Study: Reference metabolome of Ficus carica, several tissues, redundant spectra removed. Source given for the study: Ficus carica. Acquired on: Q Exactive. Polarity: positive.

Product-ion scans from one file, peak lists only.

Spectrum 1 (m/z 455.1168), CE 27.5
455.116/100%
112.896/2%
351.804/1%
65.069/1%
113.966/1%

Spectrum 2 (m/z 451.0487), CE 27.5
451.049/100%
69.935/4%
391.028/1%
56.070/1%

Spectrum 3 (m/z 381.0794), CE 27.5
381.080/100%
69.669/13%
69.673/11%
193.126/4%
162.719/4%
243.808/4%
77.548/4%

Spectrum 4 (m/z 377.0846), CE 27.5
377.085/100%
221.030/9%
163.040/8%
84.081/4%
275.026/4%
127.098/3%
219.020/3%
328.123/3%
215.766/3%
107.907/2%
143.985/2%

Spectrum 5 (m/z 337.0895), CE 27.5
337.090/100%
178.120/4%
230.748/4%
237.168/4%
107.111/3%

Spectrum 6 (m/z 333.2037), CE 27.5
333.204/100%
98.985/4%
119.086/1%
221.117/1%

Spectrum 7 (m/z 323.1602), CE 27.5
148.112/100%
133.089/10%
323.160/8%
105.070/3%

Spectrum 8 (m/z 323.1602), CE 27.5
148.112/100%
133.089/9%
323.160/6%
149.116/4%
105.070/3%

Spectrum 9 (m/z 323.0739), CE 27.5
323.074/100%
70.264/30%
263.621/9%
201.998/9%
217.341/8%

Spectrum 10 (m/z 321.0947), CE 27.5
321.090/100%
98.976/30%
92.016/20%
148.112/20%
260.958/18%

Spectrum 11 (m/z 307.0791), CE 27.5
307.076/100%
70.074/30%
134.140/7%
167.854/7%

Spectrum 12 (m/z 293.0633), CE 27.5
293.063/100%
70.739/12%
61.337/5%
57.178/5%
231.621/5%
246.048/5%
156.546/5%
67.379/5%
150.621/5%
186.886/5%
235.483/5%

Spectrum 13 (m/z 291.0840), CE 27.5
69.787/100%
69.791/52%
111.517/26%
197.524/26%
141.418/23%
242.413/23%
198.691/22%

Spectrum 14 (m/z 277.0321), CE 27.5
69.856/100%
277.032/95%
98.208/19%
202.553/19%
161.780/18%
61.292/18%
257.322/18%
101.329/18%
69.859/17%
55.584/15%
79.312/15%

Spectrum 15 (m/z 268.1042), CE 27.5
136.062/100%
268.104/5%

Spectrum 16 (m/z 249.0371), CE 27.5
249.038/100%
94.930/34%
104.029/14%
195.217/13%
180.913/12%

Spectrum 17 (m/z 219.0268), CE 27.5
98.975/100%
219.027/82%
181.140/50%
56.979/48%

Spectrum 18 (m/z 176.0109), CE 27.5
132.021/100%
176.011/22%

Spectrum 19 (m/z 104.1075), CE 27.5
104.108/100%
60.082/57%
58.066/7%
59.074/2%
62.930/1%

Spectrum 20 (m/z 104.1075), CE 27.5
104.108/100%
60.082/61%
58.066/8%
59.074/2%
62.930/2%

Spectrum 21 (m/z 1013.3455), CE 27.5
574.206/100%
400.153/50%
661.214/41%
429.193/28%
557.204/27%
617.224/23%
530.217/22%
473.183/19%
539.193/19%
643.203/19%
414.169/19%
399.146/17%
501.176/14%
455.173/14%
428.185/14%
413.161/13%
615.209/13%
546.211/12%
633.219/12%
601.193/11%
483.167/10%
444.144/10%
427.181/9%
589.229/9%
385.130/9%
605.225/8%
575.207/7%
412.156/6%
573.198/6%
472.178/6%
458.157/6%
561.235/5%
456.181/5%
487.155/5%
386.137/5%
540.196/5%

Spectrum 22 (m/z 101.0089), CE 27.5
101.009/100%
83.015/20%
82.999/14%
84.012/3%
65.954/3%
79.963/2%

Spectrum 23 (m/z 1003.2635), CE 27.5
661.146/100%
281.051/98%
163.039/79%
221.030/71%
245.051/58%
173.030/55%
365.069/35%
545.136/33%
383.083/32%
155.019/31%
263.039/31%
499.093/30%
185.029/30%
143.019/20%
257.052/18%
119.019/14%
161.030/14%
323.061/13%
481.083/13%
245.029/12%
299.064/12%
239.040/11%
311.061/11%
203.040/10%
167.019/10%
197.030/10%
101.009/10%
379.051/10%
215.040/10%
275.036/9%
439.073/9%
131.019/8%
247.046/8%
145.035/7%
275.067/7%
157.035/7%

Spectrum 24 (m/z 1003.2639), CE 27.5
281.051/100%
661.146/97%
221.030/74%
163.039/68%
245.051/62%
173.030/56%
499.093/39%
365.069/37%
155.019/36%
383.083/36%
185.030/35%
263.040/34%
545.136/32%
143.019/25%
481.084/16%
257.051/16%
161.030/15%
299.063/14%
245.029/14%
203.040/13%
323.062/12%
311.062/12%
119.019/12%
101.009/11%
197.030/11%
131.019/11%
239.040/11%
215.040/10%
379.051/10%
275.067/10%
167.019/10%
227.041/9%
247.046/9%
275.035/9%
145.036/9%
439.072/9%

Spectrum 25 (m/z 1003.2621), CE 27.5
281.051/100%
661.146/99%
163.039/87%
221.030/71%
173.030/57%
245.051/57%
365.069/36%
383.082/36%
545.135/35%
185.030/33%
499.093/33%
263.039/32%
155.019/30%
143.019/21%
257.051/16%
161.030/16%
239.040/14%
245.029/14%
481.085/14%
323.062/13%
311.062/12%
299.063/12%
215.040/12%
203.040/11%
119.019/11%
197.030/11%
275.036/10%
439.071/10%
379.052/9%
101.009/9%
131.019/9%
167.019/9%
275.067/9%
247.045/8%
227.041/7%
293.049/7%
